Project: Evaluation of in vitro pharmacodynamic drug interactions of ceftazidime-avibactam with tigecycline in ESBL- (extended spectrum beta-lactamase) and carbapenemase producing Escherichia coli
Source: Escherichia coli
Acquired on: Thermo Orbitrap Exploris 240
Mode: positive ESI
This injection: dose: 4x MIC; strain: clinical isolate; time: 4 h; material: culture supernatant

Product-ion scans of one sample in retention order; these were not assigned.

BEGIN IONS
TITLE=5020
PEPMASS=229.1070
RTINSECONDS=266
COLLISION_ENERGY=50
70.0650 100
END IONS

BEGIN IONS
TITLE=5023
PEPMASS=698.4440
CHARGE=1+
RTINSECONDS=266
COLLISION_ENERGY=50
95.5499 22
138.8807 23
160.5686 22
228.4013 100
228.4338 83
278.8607 21
495.9363 23
END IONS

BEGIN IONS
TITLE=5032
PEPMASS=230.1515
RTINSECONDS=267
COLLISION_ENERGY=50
70.0650 100
71.0683 52
END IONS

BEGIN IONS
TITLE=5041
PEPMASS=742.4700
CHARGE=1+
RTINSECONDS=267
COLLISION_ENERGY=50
83.3606 19
228.3827 33
228.4033 100
228.4598 32
END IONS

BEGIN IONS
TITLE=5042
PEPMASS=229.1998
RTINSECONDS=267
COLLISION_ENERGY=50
70.0651 100
END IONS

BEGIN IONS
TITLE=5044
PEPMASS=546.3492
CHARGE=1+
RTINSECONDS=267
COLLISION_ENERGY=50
60.9106 41
70.0651 100
132.1013 44
294.8572 46
474.8245 45
END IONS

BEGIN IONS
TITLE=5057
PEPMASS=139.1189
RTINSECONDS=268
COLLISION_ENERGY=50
47.0532 16
66.0067 9
92.1102 100
END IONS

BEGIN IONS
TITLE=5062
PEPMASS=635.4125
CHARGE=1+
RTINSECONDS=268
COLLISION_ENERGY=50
86.0962 66
225.1593 45
235.0753 36
242.1870 100
364.9765 36
586.0245 39
END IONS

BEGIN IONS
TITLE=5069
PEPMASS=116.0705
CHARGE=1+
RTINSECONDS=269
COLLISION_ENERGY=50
70.0651 100
116.0706 20
END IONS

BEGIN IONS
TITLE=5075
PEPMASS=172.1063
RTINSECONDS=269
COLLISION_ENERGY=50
109.0744 12
126.1008 100
137.0683 4
END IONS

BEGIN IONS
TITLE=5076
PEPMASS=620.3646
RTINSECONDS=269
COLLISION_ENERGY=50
70.0651 100
395.0031 60
402.0338 58
468.2245 51
485.5876 58
END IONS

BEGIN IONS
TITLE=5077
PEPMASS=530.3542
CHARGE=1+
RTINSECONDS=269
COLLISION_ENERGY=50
70.0651 100
76.8883 36
84.0806 30
86.0964 75
227.0009 30
268.9376 39
END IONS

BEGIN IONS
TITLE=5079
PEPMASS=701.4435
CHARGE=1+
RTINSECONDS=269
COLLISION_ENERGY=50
86.0965 100
127.8844 21
215.1369 20
231.1715 22
257.7224 21
316.9920 20
620.1561 21
END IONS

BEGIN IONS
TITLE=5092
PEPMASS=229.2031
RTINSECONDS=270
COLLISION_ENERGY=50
70.0650 100
END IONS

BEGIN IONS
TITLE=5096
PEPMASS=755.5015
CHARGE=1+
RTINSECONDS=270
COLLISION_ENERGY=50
141.9132 93
171.2016 79
334.8111 86
605.1453 100
END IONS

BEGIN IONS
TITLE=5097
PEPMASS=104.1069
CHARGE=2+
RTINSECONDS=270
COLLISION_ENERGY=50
56.0494 12
58.0651 2
59.4244 1
60.0807 20
61.0106 12
78.0418 2
78.9237 1
84.2281 1
104.1069 100
146.6103 1
END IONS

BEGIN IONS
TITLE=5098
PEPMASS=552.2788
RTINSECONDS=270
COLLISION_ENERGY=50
156.1580 61
220.1207 61
508.2561 100
552.2838 90
END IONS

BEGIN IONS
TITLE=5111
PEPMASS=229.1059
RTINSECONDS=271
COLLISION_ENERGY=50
70.0650 100
END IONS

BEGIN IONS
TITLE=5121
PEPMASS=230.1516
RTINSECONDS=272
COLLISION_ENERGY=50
70.0650 100
71.0683 55
END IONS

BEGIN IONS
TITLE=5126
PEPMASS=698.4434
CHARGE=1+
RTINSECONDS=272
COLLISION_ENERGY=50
127.0874 20
228.4061 100
228.4371 30
228.8292 18
254.1517 18
357.4706 16
END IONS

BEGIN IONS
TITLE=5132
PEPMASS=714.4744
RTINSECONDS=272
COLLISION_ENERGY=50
86.0964 100
141.1336 17
231.1708 19
242.1859 23
243.1347 29
437.4099 15
END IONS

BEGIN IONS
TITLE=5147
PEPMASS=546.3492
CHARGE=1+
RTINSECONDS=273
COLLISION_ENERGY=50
63.2533 20
63.6070 19
70.0652 60
71.7806 25
87.2835 20
97.9215 21
170.2457 20
228.4170 100
END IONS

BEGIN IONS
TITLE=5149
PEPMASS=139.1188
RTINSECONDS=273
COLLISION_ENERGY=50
46.0643 10
47.0533 18
67.8814 8
92.1100 100
END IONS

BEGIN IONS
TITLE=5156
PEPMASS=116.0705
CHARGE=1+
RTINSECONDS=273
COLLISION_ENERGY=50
70.0650 100
116.0705 19
END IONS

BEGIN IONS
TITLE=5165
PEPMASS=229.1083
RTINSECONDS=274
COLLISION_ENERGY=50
70.0650 100
END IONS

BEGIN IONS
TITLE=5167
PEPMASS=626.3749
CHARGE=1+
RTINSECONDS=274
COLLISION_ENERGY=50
70.0650 85
86.0966 100
97.9577 73
159.1881 85
173.1298 82
243.2197 82
414.8558 86
589.9268 84
END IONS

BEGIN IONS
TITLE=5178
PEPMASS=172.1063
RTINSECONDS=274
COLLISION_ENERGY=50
109.0743 21
126.1008 100
END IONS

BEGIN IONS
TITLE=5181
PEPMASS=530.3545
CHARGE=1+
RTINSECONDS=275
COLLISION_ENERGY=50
70.0651 100
72.0808 30
86.0965 85
105.8569 25
END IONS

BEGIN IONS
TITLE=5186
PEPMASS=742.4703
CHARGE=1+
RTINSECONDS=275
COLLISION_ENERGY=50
185.8070 92
200.0429 85
318.2627 86
408.3281 100
END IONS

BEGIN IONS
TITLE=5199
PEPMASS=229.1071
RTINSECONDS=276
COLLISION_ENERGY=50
70.0650 100
86.0964 5
116.0705 5
END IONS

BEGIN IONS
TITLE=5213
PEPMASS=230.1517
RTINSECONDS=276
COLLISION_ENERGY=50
70.0651 100
71.0683 51
86.0963 5
END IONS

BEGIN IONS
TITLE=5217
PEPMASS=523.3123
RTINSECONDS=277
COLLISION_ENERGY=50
70.0651 100
86.0969 43
90.0962 42
120.0805 93
126.0169 42
228.2896 48
304.7868 43
349.9326 46
END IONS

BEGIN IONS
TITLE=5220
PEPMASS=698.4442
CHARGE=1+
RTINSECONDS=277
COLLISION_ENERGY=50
78.1137 74
120.0041 85
325.9396 70
443.2466 100
END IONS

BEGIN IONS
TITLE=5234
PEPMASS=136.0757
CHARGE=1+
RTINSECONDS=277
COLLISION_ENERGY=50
91.0541 100
107.0490 7
119.0490 29
136.0755 28
END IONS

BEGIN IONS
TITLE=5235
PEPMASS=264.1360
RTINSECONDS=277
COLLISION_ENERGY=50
70.0650 100
71.0683 37
END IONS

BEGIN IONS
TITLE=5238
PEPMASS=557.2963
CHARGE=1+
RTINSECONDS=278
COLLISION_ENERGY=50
70.0651 100
93.1010 27
100.1180 26
120.0816 29
132.9308 30
455.3413 29
END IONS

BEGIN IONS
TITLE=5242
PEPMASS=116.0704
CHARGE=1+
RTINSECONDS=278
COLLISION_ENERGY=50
70.0650 100
116.0705 18
END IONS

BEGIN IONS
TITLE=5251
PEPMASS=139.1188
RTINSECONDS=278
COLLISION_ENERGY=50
46.0641 11
47.0532 21
51.0291 6
67.0751 6
70.0651 8
92.1101 100
END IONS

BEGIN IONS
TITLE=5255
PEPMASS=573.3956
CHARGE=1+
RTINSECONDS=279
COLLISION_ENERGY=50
126.5635 20
130.6234 17
130.8911 18
182.1968 21
228.3843 69
228.4312 100
228.4826 21
END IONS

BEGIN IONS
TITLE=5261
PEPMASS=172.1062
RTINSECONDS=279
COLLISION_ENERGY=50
109.0742 16
126.1008 100
END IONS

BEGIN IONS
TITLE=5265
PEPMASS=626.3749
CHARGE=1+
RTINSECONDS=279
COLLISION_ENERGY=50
70.0652 100
141.8602 56
199.9593 66
211.1811 55
327.7861 55
328.8784 54
459.4488 54
527.1724 59
END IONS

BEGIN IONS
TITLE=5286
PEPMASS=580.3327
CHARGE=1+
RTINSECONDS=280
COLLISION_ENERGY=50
70.0653 100
87.9494 37
255.0862 44
472.4972 37
521.5952 38
END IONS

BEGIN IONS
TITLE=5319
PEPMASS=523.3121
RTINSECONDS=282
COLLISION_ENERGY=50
120.0808 100
122.9768 32
134.0449 39
303.8958 32
353.3793 38
382.9924 30
501.7107 35
END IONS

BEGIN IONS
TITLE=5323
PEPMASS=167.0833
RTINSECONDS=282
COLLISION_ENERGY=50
104.0574 14
120.0807 16
121.0843 100
END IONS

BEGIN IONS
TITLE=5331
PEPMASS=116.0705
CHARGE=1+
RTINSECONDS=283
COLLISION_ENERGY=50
70.0651 100
116.0705 20
END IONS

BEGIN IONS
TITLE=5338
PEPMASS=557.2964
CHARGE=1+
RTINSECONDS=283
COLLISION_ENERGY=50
70.0651 18
126.6171 7
127.1770 6
175.3766 6
228.4171 100
266.4814 6
END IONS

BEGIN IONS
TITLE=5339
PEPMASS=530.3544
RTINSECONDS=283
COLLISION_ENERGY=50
60.5820 12
70.0651 42
114.2079 13
172.7855 13
228.4060 100
228.4376 33
END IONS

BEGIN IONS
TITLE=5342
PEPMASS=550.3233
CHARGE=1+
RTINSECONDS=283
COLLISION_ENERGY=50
70.0651 84
78.0409 40
175.0077 100
270.7438 48
END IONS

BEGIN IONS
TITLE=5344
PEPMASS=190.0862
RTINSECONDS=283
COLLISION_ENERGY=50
144.0808 100
190.0865 32
END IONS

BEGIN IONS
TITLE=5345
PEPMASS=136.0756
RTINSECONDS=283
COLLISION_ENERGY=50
91.0542 100
107.0493 6
118.0653 4
119.0490 28
136.0756 26
END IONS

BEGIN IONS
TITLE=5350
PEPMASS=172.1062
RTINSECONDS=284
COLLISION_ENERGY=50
109.0743 15
126.1008 100
END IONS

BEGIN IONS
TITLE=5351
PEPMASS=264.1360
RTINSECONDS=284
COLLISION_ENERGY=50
70.0650 100
71.0683 37
END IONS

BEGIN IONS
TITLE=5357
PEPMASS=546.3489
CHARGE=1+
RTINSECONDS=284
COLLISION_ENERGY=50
70.0651 100
95.9425 19
148.0788 19
165.1865 18
212.0667 19
229.1544 26
302.7071 19
487.6743 19
END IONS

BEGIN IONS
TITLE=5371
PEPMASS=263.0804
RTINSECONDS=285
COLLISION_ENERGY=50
70.0650 100
END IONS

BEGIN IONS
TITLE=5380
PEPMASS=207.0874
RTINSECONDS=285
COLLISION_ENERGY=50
81.0446 52
82.0524 95
99.0553 36
108.0561 24
110.0714 25
134.0712 32
179.0925 100
207.0883 23
END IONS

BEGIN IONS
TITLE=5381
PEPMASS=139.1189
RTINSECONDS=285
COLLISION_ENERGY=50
46.0642 8
47.0533 23
48.0516 7
92.1101 100
95.1130 7
END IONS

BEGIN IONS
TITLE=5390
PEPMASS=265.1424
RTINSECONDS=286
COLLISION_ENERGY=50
70.0650 100
71.0683 42
72.0717 6
120.0806 4
END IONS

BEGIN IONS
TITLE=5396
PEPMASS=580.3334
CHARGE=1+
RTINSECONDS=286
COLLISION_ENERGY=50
70.0652 66
90.8906 18
118.5466 14
136.3646 15
228.4050 100
228.4360 42
443.4948 17
END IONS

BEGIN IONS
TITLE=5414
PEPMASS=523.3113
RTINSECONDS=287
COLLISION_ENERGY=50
86.0961 87
120.0809 100
190.0918 63
311.7194 62
498.1019 57
END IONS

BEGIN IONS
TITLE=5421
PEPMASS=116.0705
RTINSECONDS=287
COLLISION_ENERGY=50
70.0650 100
116.0705 19
END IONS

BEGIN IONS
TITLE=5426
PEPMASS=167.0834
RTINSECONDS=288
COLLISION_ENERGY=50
104.0575 14
120.0808 15
121.0842 100
END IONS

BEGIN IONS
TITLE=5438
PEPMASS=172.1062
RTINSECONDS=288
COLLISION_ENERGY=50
109.0743 16
126.1008 100
END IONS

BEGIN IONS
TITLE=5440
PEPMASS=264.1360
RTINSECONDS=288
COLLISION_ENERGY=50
70.0650 100
71.0683 38
END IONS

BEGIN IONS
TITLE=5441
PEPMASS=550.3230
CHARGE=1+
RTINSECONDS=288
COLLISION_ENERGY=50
70.0651 87
138.0925 42
175.0086 100
176.0105 59
END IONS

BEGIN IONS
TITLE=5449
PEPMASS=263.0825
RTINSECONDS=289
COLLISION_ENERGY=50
70.0650 100
END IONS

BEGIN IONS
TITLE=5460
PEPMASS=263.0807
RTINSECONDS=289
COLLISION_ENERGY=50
70.0650 100
END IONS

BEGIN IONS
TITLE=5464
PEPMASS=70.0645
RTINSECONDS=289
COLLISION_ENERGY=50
41.0386 1
43.0542 1
68.0495 1
70.0650 100
END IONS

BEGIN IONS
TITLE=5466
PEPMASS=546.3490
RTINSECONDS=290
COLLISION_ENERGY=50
70.0650 100
97.1214 30
120.0812 28
190.0934 32
274.2857 29
476.3560 34
509.4584 31
END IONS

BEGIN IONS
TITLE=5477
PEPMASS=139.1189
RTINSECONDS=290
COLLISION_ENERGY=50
46.0642 8
47.0531 17
92.1101 100
END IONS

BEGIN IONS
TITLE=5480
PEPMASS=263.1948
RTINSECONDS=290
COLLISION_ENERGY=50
70.0650 100
END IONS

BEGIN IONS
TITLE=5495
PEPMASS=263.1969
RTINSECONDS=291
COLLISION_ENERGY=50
70.0650 100
END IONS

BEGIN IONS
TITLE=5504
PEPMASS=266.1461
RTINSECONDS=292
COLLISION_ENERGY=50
70.0650 100
71.0683 54
72.0720 9
72.0808 4
120.0808 4
121.0842 6
END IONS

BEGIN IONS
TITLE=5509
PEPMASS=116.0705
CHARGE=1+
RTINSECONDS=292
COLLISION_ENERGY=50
70.0650 100
116.0705 19
END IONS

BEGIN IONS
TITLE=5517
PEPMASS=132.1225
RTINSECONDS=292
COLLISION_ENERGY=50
44.0494 13
86.0964 100
END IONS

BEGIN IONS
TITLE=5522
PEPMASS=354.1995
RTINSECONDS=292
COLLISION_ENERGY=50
70.0650 40
84.0444 91
86.0964 99
106.9036 36
152.1074 81
171.9227 32
211.1080 36
255.1317 100
310.1773 37
END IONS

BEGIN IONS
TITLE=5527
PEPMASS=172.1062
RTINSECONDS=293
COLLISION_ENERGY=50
109.0743 15
126.1008 100
END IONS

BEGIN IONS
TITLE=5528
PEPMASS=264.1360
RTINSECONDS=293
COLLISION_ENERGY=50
70.0650 100
71.0683 38
END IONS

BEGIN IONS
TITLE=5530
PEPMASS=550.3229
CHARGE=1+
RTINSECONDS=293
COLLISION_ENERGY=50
69.2509 19
70.0648 100
77.8572 16
136.0760 38
228.4018 88
228.4344 75
271.5812 20
304.5243 19
369.3334 18
END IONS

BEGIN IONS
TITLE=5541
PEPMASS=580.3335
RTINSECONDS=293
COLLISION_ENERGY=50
70.0653 100
150.9869 30
194.8986 42
255.2337 34
300.7282 36
END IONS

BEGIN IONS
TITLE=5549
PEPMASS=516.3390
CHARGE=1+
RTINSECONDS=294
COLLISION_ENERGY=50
70.0651 100
111.0384 27
172.9660 27
204.0914 30
229.1555 29
389.3404 28
END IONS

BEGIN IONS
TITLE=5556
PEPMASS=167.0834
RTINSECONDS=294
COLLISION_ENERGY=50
104.0575 15
120.0806 15
121.0842 100
END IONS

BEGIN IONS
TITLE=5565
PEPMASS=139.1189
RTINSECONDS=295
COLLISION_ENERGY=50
46.0643 7
47.0532 19
92.1102 100
END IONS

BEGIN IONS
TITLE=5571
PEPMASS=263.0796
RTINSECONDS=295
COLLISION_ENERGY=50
70.0651 100
END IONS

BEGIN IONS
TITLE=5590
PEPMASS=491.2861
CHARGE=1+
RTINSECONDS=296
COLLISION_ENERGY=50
70.0652 100
111.9575 37
120.0814 89
209.1812 45
362.1396 41
384.1662 43
END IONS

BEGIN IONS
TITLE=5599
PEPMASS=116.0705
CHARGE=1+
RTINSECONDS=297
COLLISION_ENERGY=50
70.0650 100
116.0705 19
END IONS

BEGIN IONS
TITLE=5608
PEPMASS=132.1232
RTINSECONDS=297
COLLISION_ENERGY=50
44.0494 13
86.0963 100
END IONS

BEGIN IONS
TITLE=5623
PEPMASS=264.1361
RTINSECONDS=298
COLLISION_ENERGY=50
70.0650 100
71.0683 36
END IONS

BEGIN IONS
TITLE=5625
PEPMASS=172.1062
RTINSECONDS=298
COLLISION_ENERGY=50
109.0745 16
126.1009 100
END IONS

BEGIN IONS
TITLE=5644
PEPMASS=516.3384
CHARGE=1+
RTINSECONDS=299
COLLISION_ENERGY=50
62.3755 5
64.1501 6
70.0650 12
73.1320 5
86.0965 8
94.4944 5
96.3601 5
107.6527 6
179.2563 5
228.4175 100
258.6760 5
359.1796 5
END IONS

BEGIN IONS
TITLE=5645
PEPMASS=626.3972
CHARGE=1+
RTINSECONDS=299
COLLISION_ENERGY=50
70.0652 96
77.9970 65
225.9127 74
231.0276 84
233.2657 83
256.1772 100
488.9420 71
END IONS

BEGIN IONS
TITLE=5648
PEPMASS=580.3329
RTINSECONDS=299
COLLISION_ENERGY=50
66.7179 18
70.0652 72
90.5000 18
103.6147 18
120.3707 17
228.4226 100
232.0253 18
287.2438 20
END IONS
